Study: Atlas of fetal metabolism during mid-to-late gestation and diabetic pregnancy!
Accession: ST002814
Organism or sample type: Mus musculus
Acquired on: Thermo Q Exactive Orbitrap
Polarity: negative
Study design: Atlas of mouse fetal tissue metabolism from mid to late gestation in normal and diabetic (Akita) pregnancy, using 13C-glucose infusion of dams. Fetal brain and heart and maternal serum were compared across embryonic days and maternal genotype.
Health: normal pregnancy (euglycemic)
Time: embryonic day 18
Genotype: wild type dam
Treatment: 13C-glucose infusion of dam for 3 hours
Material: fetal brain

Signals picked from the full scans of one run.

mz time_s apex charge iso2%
118.0348 407 1.3e5 - -
178.0046 407 1.1e5 - -
288.1182 407 1.1e5 - -
227.0332 407 9.2e4 - -
247.0485 407 9.2e4 - -
226.9828 407 8.4e4 - -
274.1754 407 7.5e4 - -
381.0815 407 7.3e4 - -
249.0550 407 7.3e4 - -
158.0416 407 6.4e4 - -
344.1073 407 6.2e4 - -
292.0143 407 6.2e4 - -
329.1361 407 6.1e4 - -
214.9939 407 5.8e4 - -
373.0960 407 5.6e4 - -
500.1223 407 5.0e4 - -
246.0182 407 4.9e4 - -
519.1827 407 4.8e4 - -
228.0621 407 4.5e4 - -
171.0755 407 4.4e4 - -
247.0023 407 3.8e4 - -
191.0268 407 3.6e4 - -
401.0907 407 3.6e4 - -
208.0444 407 3.4e4 - -
229.0297 407 3.2e4 - -
250.0484 407 3.2e4 - -
186.0864 407 2.8e4 - -
94.9911 407 2.4e4 - -
215.0542 407 2.3e4 - -
313.0018 407 2.2e4 - -
141.0901 407 1.9e4 - -
391.1068 411 1.8e5 - -
276.0930 411 1.8e5 - -
87.0069 411 1.8e5 - -
300.1180 411 1.7e5 - -
299.0226 411 1.6e5 - -
322.0927 411 1.5e5 - -
74.0230 411 1.5e5 - -
72.0073 411 1.4e5 - -
195.0773 411 1.4e5 - -
256.0478 411 1.3e5 - -
195.0583 411 1.2e5 - -
384.1168 411 1.1e5 - -
144.0043 411 1.0e5 - -
377.1275 411 9.6e4 - -
114.0289 411 8.9e4 - -
328.1223 411 8.9e4 - -
245.0052 411 8.9e4 - -
198.0592 411 8.7e4 - -
195.0565 411 8.5e4 - -
320.9990 411 7.3e4 - -
319.0011 411 6.9e4 - -
395.0093 411 6.7e4 - -
376.9993 411 6.2e4 - -
391.1333 411 5.9e4 - -
182.9537 411 5.9e4 - -
368.1218 411 5.0e4 - -
134.0437 411 4.7e4 - -
321.0949 411 4.6e4 - -
298.1122 411 4.6e4 - -
119.0460 411 4.4e4 - -
349.0613 411 3.7e4 - -
318.0101 411 3.6e4 - -
321.0451 411 3.5e4 - -
179.0168 411 3.5e4 - -
382.0601 411 3.5e4 - -
375.1115 411 3.3e4 - -
187.0704 411 3.0e4 - -
431.1010 414 2.2e5 - -
401.0543 414 2.0e5 1 -
399.0921 414 1.6e5 - -
112.9861 414 1.4e5 - -
118.0639 414 1.2e5 - -
309.0919 414 1.2e5 - -
449.1116 414 1.1e5 - -
297.9705 414 1.0e5 - -
405.1223 414 9.6e4 - -
201.0692 414 8.2e4 - -
405.0857 414 8.0e4 - -
177.0385 414 7.0e4 - -
429.1378 414 6.4e4 - -
314.1006 414 5.7e4 - -
221.0649 414 5.5e4 - -
413.1076 414 5.0e4 - -
386.0912 414 5.0e4 - -
302.0708 414 4.7e4 - -
118.0547 414 4.3e4 - -
143.0329 414 4.0e4 - -
442.1219 414 4.0e4 - -
398.0958 414 3.4e4 - -
284.0460 414 3.0e4 - -
314.0166 417 1.7e5 - -
521.0294 417 1.7e5 - -
443.1180 417 1.6e5 - -
195.0187 417 1.5e5 - -
149.0435 417 1.5e5 - -
231.0967 417 1.1e5 - -
272.9980 417 7.9e4 - -
646.0432 417 7.4e4 - -
369.0646 417 6.2e4 - -
366.1185 417 5.4e4 - -
383.0972 417 4.0e4 - -
343.0488 417 3.2e4 - -
320.0633 420 1.9e5 - -
334.0791 420 1.4e5 - -
168.0410 423 1.2e5 - -
999.1030 426 1.9e5 - -
254.0321 426 9.1e4 - -
96.9755 426 7.1e4 - -
249.0734 426 6.2e4 - -
304.0686 429 1.8e5 1 -
226.0465 429 1.6e5 - -
167.9952 429 1.5e5 - -
106.9786 429 1.3e5 - -
299.0992 429 1.1e5 - -
253.0117 429 1.0e5 - -
93.9705 429 9.4e4 - -
207.9878 429 9.2e4 - -
310.0890 429 5.6e4 - -
249.0662 432 2.2e5 - -
423.0921 432 1.7e5 - -
249.0374 432 1.7e5 - -
334.0426 432 1.6e5 - -
81.9510 432 1.4e5 - -
128.0056 432 1.2e5 - -
249.0495 432 1.1e5 - -
278.9965 432 8.1e4 - -
329.1219 432 7.4e4 - -
248.9651 432 5.3e4 - -
363.0713 435 1.5e5 - -
886.1980 435 1.2e5 - -
149.9846 435 1.1e5 - -
300.0191 435 1.1e5 - -
341.0699 435 7.6e4 - -
311.0602 435 5.2e4 - -
402.1615 438 2.2e5 - -
761.1844 438 2.2e5 - -
432.1248 438 1.9e5 - -
550.0648 438 1.6e5 - -
242.0780 438 9.1e4 - -
382.0601 438 8.9e4 - -
596.0805 438 8.7e4 - -
73.5668 438 6.1e4 - -
175.0567 441 2.2e5 - -
145.0531 441 1.9e5 - -
130.0644 441 1.7e5 - -
366.0651 441 1.2e5 - -
767.2396 441 9.8e4 - -
283.1118 441 9.3e4 - -
681.1339 441 8.9e4 - -
238.0186 441 8.6e4 - -
687.1881 441 8.5e4 - -
892.2528 441 8.4e4 - -
89.0356 441 7.7e4 - -
236.0029 441 7.6e4 - -
413.1535 441 7.0e4 - -
281.2658 441 5.4e4 - -
228.0792 444 2.2e5 - -
392.1982 444 2.2e5 - -
304.0766 444 1.9e5 - -
113.0224 444 1.9e5 - -
71.0120 444 1.7e5 - -
407.1978 444 1.3e5 - -
310.1233 444 1.2e5 - -
321.1029 444 1.2e5 - -
353.0935 444 1.1e5 - -
83.0120 444 1.1e5 - -
322.0868 444 1.1e5 - -
517.2115 444 1.1e5 - -
838.1280 444 1.0e5 - -
150.0766 444 1.0e5 - -
292.0566 444 9.7e4 - -
85.9985 444 7.9e4 - -
299.9818 444 7.1e4 - -
298.1112 444 6.8e4 - -
91.2422 444 6.6e4 - -
284.2655 444 6.2e4 - -
145.0353 444 6.1e4 - -
321.0436 444 5.5e4 - -
87.7639 444 3.9e4 - -
152.0421 447 1.9e5 - -
337.0869 447 1.8e5 - -
73.5675 447 1.1e5 - -
121.0388 447 1.1e5 - -
341.1476 447 1.1e5 - -
278.0319 447 1.0e5 - -
319.0762 447 9.8e4 - -
109.0388 447 6.4e4 - -
169.0059 447 6.0e4 - -
129.0560 450 1.5e5 - -
167.0415 450 1.2e5 - -
125.0335 450 1.1e5 - -
145.0485 450 8.3e4 - -
111.0181 450 6.6e4 - -
143.0329 450 5.6e4 - -
365.1330 453 1.6e5 - -
253.0003 453 1.3e5 - -
378.0697 453 1.3e5 - -
130.0400 453 1.2e5 - -
201.0189 453 8.0e4 - -
321.1281 453 7.8e4 - -
302.0977 453 5.9e4 - -
471.1014 456 1.8e5 - -
188.1018 456 1.1e5 - -
322.0189 456 8.8e4 - -
220.0716 456 8.4e4 - -
254.6959 456 6.9e4 - -
158.1250 456 3.6e4 - -
166.0202 456 3.2e4 - -
218.0650 459 2.1e5 - -
766.1025 459 1.7e5 1 -
339.0611 459 1.2e5 - -
306.0201 459 1.2e5 - -
221.0751 459 5.8e4 - -
93.0327 459 3.2e4 - -
324.0915 459 3.1e4 - -
153.0648 459 2.9e4 - -
328.0560 462 2.1e5 - -
306.1331 462 2.1e5 - -
264.1071 462 1.7e5 - -
306.0115 462 1.2e5 - -
393.0456 462 1.0e5 - -
129.5387 462 9.7e4 - -
76.5187 462 7.7e4 - -
306.0980 462 7.4e4 - -
219.0683 462 6.8e4 - -
153.5306 462 5.3e4 - -
193.0217 462 4.8e4 - -
306.0456 462 4.6e4 - -
143.0441 462 4.5e4 - -
161.0547 462 4.1e4 - -
324.0821 465 1.9e5 1 -
272.0870 465 1.8e5 - -
313.1263 465 1.8e5 - -
353.0703 465 1.8e5 - -
323.0788 465 1.7e5 - -
148.0310 465 1.6e5 - -
328.1258 465 1.5e5 - -
444.1690 465 1.2e5 - -
289.0683 465 8.7e4 - -
358.0886 465 8.1e4 - -
135.5387 465 7.3e4 - -
276.1083 465 6.2e4 - -
796.2208 465 6.1e4 - -
291.0755 465 4.4e4 - -
302.0529 465 3.6e4 - -
143.0693 465 3.4e4 - -
249.1477 465 3.1e4 - -
218.0286 465 3.1e4 - -
117.0537 465 2.9e4 - -
340.0766 468 1.9e5 - -
99.0432 468 1.3e5 - -
320.0597 468 1.2e5 - -
429.1011 468 1.2e5 - -
704.1927 468 1.1e5 - -
225.0973 468 1.1e5 - -
191.0647 468 8.3e4 - -
146.0308 468 7.9e4 - -
96.9560 468 7.2e4 - -
166.0158 468 6.9e4 - -
355.0765 468 6.5e4 - -
315.0783 468 5.5e4 - -
145.1213 468 4.9e4 - -
144.0646 468 4.9e4 - -
215.0439 468 4.1e4 - -
295.0916 468 4.1e4 - -
134.0345 471 2.0e5 - -
96.9779 471 2.0e5 - -
361.0990 471 1.8e5 - -
105.0641 471 1.8e5 - -
168.0260 471 1.7e5 - -
148.0444 471 1.6e5 - -
133.0501 471 1.2e5 - -
96.9574 471 1.1e5 - -
544.1633 471 1.0e5 - -
146.0335 471 1.0e5 - -
362.1022 471 7.6e4 - -
204.0494 471 7.3e4 - -
247.0915 471 7.1e4 - -
236.0289 471 6.7e4 - -
363.1050 471 6.6e4 - -
295.1033 471 5.7e4 - -
140.0098 471 5.6e4 - -
161.0658 471 5.4e4 - -
672.2034 471 5.1e4 - -
612.1657 471 4.7e4 - -
292.0659 471 3.4e4 - -
72.0073 471 3.4e4 - -
148.0381 471 3.2e4 - -
96.9420 471 3.0e4 - -
659.2270 473 1.1e5 1 76
548.1868 473 9.7e4 - -
226.0465 473 9.4e4 - -
287.0991 473 7.9e4 - -
476.1613 473 7.8e4 - -
170.0323 473 7.8e4 - -
478.1676 473 6.4e4 - -
293.0971 473 6.1e4 - -
662.2366 473 6.1e4 - -
169.0290 473 6.0e4 - -
317.0853 473 4.9e4 - -
357.1314 473 4.2e4 - -
316.0818 473 4.1e4 - -
96.9579 477 1.8e5 - -
154.0252 477 1.7e5 - -
71.0120 477 1.4e5 - -
98.9720 477 1.3e5 - -
146.0193 477 1.3e5 - -
294.0490 477 1.3e5 - -
245.0546 477 8.5e4 - -
182.9899 477 8.3e4 - -
146.0679 477 7.9e4 - -
242.0778 477 7.4e4 - -
512.1734 477 6.9e4 - -
146.0905 477 6.9e4 - -
180.9500 477 6.8e4 - -
423.0269 477 6.4e4 - -
250.0912 477 6.1e4 - -
84.0436 477 6.0e4 - -
167.0330 477 4.8e4 - -
182.0837 477 4.7e4 - -
477.1647 477 4.1e4 - -
266.0393 477 4.1e4 - -
343.0883 480 1.6e5 - -
96.9644 480 1.0e5 - -
267.0704 480 6.8e4 - -
389.0938 480 5.8e4 - -
572.1578 480 4.9e4 - -
70.0281 480 2.8e4 - -
173.9795 483 2.0e5 - -
315.0936 483 2.0e5 1 24
175.0665 483 1.2e5 - -
132.0227 483 9.1e4 - -
382.0976 483 7.5e4 - -
132.0328 483 6.9e4 - -
142.0489 483 4.2e4 - -
343.0733 483 3.7e4 - -
130.0645 483 3.6e4 - -
349.1171 483 3.4e4 - -
301.0631 483 3.2e4 - -
171.1008 483 3.2e4 - -
123.9001 483 3.1e4 - -
392.0938 483 2.9e4 - -
343.1245 483 2.8e4 - -
166.0273 486 2.1e5 - -
178.0522 486 2.0e5 - -
532.1509 486 1.9e5 - -
715.2161 486 7.7e4 - -
357.1520 486 7.4e4 - -
664.1854 486 5.2e4 - -
133.0256 486 4.4e4 - -
374.0831 486 4.0e4 - -
296.0802 486 3.6e4 - -
184.9314 486 3.2e4 - -
379.0860 486 3.0e4 - -
326.1080 486 2.7e4 - -
241.2154 486 2.6e4 - -
371.0679 489 1.7e5 - -
196.0204 489 1.5e5 - -
329.0581 489 1.3e5 - -
174.0730 489 1.2e5 - -
283.0960 489 7.3e4 - -
397.1268 489 7.2e4 - -
116.0446 489 6.9e4 - -
304.0763 489 4.1e4 - -
269.0874 489 3.3e4 - -
475.0935 489 2.8e4 - -
100.0385 489 2.2e4 - -
662.1436 492 1.2e5 - -
131.0329 492 9.9e4 - -
154.0102 492 8.4e4 - -
529.1164 492 7.6e4 - -
236.0755 492 5.3e4 - -
385.1258 492 4.6e4 - -
287.0477 492 4.2e4 - -
116.9576 492 3.9e4 - -
304.0420 495 2.1e5 - -
305.0451 495 8.5e4 - -
620.1331 495 7.5e4 1 -
306.0490 495 7.2e4 - -
354.0697 495 7.1e4 - -
307.0520 495 6.9e4 - -
368.0338 495 6.6e4 - -
670.1613 495 4.9e4 - -
130.9970 495 3.3e4 - -
208.0445 495 2.7e4 - -
308.0965 495 2.2e4 - -
558.0600 498 9.4e4 - -
549.0963 498 8.8e4 - -
659.1093 498 8.1e4 - -
193.0217 498 7.5e4 - -
260.0214 498 6.8e4 - -
274.1026 498 6.7e4 - -
341.1064 498 6.7e4 - -
478.0864 498 6.6e4 - -
162.0387 498 6.3e4 - -
194.0104 498 5.1e4 - -
162.0210 498 3.5e4 - -
143.0692 498 3.4e4 - -
247.0471 498 3.0e4 - -
